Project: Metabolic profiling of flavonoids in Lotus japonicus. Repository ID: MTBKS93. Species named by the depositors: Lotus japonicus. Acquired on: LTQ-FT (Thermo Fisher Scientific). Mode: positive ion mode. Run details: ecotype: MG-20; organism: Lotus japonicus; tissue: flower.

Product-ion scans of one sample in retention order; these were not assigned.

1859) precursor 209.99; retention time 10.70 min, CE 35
m_z: [167.94, 174.90, 192.91, 193.95]
height: [1, 8, 100, 3]

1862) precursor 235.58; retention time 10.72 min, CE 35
m_z: [86.04, 87.06, 162.11, 163.05, 179.20, 195.01, 203.27, 212.24, 216.09, 217.08, 218.13, 219.10]
height: [100, 5, 1, 1, 1, 4, 1, 1, 1, 5, 2, 1]

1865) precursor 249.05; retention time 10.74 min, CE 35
m_z: [100.98, 115.00, 116.24, 117.13, 133.08, 135.07, 173.00, 174.29, 175.17, 191.07, 230.99, 232.19]
height: [5, 28, 1, 12, 2, 1, 100, 3, 6, 1, 7, 1]

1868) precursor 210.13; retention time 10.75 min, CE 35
m_z: [168.07, 174.88, 192.93, 194.02]
height: [2, 6, 100, 6]

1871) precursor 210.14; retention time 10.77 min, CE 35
m_z: [168.10, 174.98, 192.88, 193.94]
height: [2, 7, 100, 5]

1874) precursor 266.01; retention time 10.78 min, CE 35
m_z: [193.01, 247.11, 249.07]
height: [1, 2, 100]

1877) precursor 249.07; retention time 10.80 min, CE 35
m_z: [100.99, 114.98, 116.20, 117.06, 133.08, 159.09, 173.00, 174.14, 175.03, 191.26, 230.32, 231.05]
height: [7, 31, 2, 11, 1, 1, 100, 4, 7, 1, 2, 6]

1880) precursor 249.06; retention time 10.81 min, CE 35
m_z: [100.98, 114.54, 115.15, 116.14, 117.10, 133.04, 172.58, 173.19, 174.18, 175.03, 191.14, 193.28, 230.37, 231.12, 232.19]
height: [7, 5, 27, 1, 12, 2, 11, 100, 3, 6, 2, 1, 3, 6, 1]

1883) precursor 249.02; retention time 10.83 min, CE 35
m_z: [101.11, 114.97, 116.11, 116.99, 133.08, 173.04, 174.20, 175.10, 230.07, 231.11, 232.21]
height: [6, 33, 1, 12, 3, 100, 2, 7, 2, 6, 1]

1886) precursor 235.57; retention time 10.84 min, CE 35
m_z: [85.99, 87.05, 142.11, 162.16, 163.13, 179.21, 190.08, 191.95, 195.03, 212.05, 212.90, 214.09, 216.28, 217.23, 218.14, 219.16]
height: [100, 6, 1, 1, 1, 2, 2, 1, 3, 3, 1, 2, 2, 5, 3, 2]

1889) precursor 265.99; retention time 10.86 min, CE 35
m_z: [192.97, 202.21, 205.06, 238.12, 247.12, 249.15]
height: [3, 1, 1, 1, 2, 100]

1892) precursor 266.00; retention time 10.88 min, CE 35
m_z: [193.17, 237.91, 246.98, 249.01]
height: [1, 1, 3, 100]

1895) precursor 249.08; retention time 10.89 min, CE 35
m_z: [100.96, 115.01, 117.06, 133.03, 135.10, 159.12, 172.99, 174.07, 175.09, 190.85, 230.29, 231.07]
height: [6, 34, 12, 2, 1, 1, 100, 6, 6, 1, 3, 6]

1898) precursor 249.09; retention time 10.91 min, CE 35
m_z: [101.15, 115.02, 116.94, 133.09, 173.02, 174.21, 175.07, 190.96, 230.36, 231.09]
height: [6, 29, 13, 2, 100, 3, 6, 1, 2, 6]

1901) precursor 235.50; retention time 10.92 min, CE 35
m_z: [85.99, 86.98, 139.12, 179.06, 190.09, 194.92, 203.05, 207.23, 212.23, 216.19, 217.08, 218.12, 219.17]
height: [100, 5, 1, 2, 3, 5, 2, 1, 5, 3, 4, 2, 2]

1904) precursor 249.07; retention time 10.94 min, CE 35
m_z: [101.04, 115.04, 116.99, 133.07, 134.86, 173.03, 174.08, 175.07, 176.14, 191.21, 230.34, 231.11, 232.11]
height: [6, 33, 16, 2, 2, 100, 5, 5, 1, 1, 2, 6, 3]

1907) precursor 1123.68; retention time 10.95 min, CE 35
m_z: [863.38, 864.57, 898.36, 948.47, 949.57, 994.58, 995.65, 1037.63, 1038.72, 1039.70, 1065.61, 1066.64, 1067.67, 1095.69, 1096.59, 1105.61, 1106.64, 1107.78]
height: [2, 1, 2, 1, 1, 6, 5, 4, 2, 1, 100, 66, 21, 4, 2, 22, 16, 4]

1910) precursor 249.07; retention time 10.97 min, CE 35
m_z: [101.06, 115.06, 117.01, 133.00, 135.15, 172.99, 174.10, 175.01, 191.01, 230.04, 231.06, 232.00]
height: [7, 34, 15, 2, 1, 100, 5, 7, 1, 2, 5, 2]

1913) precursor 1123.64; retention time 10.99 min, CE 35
m_z: [863.44, 864.57, 898.70, 948.43, 949.65, 994.66, 995.55, 996.54, 1037.61, 1038.51, 1061.65, 1065.61, 1066.64, 1067.70, 1095.70, 1096.65, 1105.60, 1106.63, 1107.71]
height: [2, 1, 1, 1, 1, 7, 4, 1, 3, 2, 1, 100, 58, 16, 3, 2, 23, 16, 4]

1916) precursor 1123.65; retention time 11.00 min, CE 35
m_z: [863.50, 864.47, 881.41, 898.64, 899.70, 994.53, 995.54, 996.68, 1037.62, 1038.68, 1061.95, 1065.57, 1066.65, 1067.75, 1095.65, 1096.74, 1097.76, 1105.60, 1106.61, 1107.66]
height: [3, 1, 1, 2, 1, 8, 4, 2, 4, 2, 1, 100, 62, 20, 3, 1, 1, 22, 13, 6]

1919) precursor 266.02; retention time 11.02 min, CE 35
m_z: [192.99, 237.97, 247.08, 249.00]
height: [1, 1, 2, 100]

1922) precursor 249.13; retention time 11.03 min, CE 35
m_z: [100.98, 114.96, 116.01, 117.11, 133.03, 173.02, 174.08, 175.04, 193.05, 230.22, 231.02, 232.02]
height: [7, 34, 1, 13, 2, 100, 5, 7, 1, 2, 5, 1]

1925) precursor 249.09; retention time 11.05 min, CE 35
m_z: [101.10, 114.95, 116.51, 117.17, 133.00, 159.08, 173.04, 174.27, 175.04, 190.94, 230.25, 231.12, 232.24]
height: [5, 27, 2, 10, 2, 1, 100, 4, 6, 1, 1, 4, 1]

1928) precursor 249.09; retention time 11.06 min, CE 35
m_z: [101.04, 115.01, 116.48, 117.16, 133.04, 172.99, 174.02, 174.97, 191.12, 230.40, 231.07]
height: [5, 31, 3, 10, 1, 100, 3, 5, 1, 1, 6]

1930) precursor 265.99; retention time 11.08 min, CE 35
m_z: [205.22, 219.00, 238.15, 247.10, 249.11]
height: [1, 1, 1, 3, 100]

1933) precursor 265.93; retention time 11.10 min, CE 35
m_z: [176.07, 219.02, 238.01, 247.12, 249.01]
height: [1, 1, 2, 2, 100]

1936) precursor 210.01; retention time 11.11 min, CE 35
m_z: [174.91, 192.91, 193.96]
height: [8, 100, 5]

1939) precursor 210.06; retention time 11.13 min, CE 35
m_z: [175.03, 192.89, 193.92]
height: [8, 100, 6]

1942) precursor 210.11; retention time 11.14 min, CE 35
m_z: [174.98, 192.90, 193.98]
height: [7, 100, 5]

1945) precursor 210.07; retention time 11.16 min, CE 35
m_z: [175.06, 192.88, 194.02]
height: [7, 100, 5]
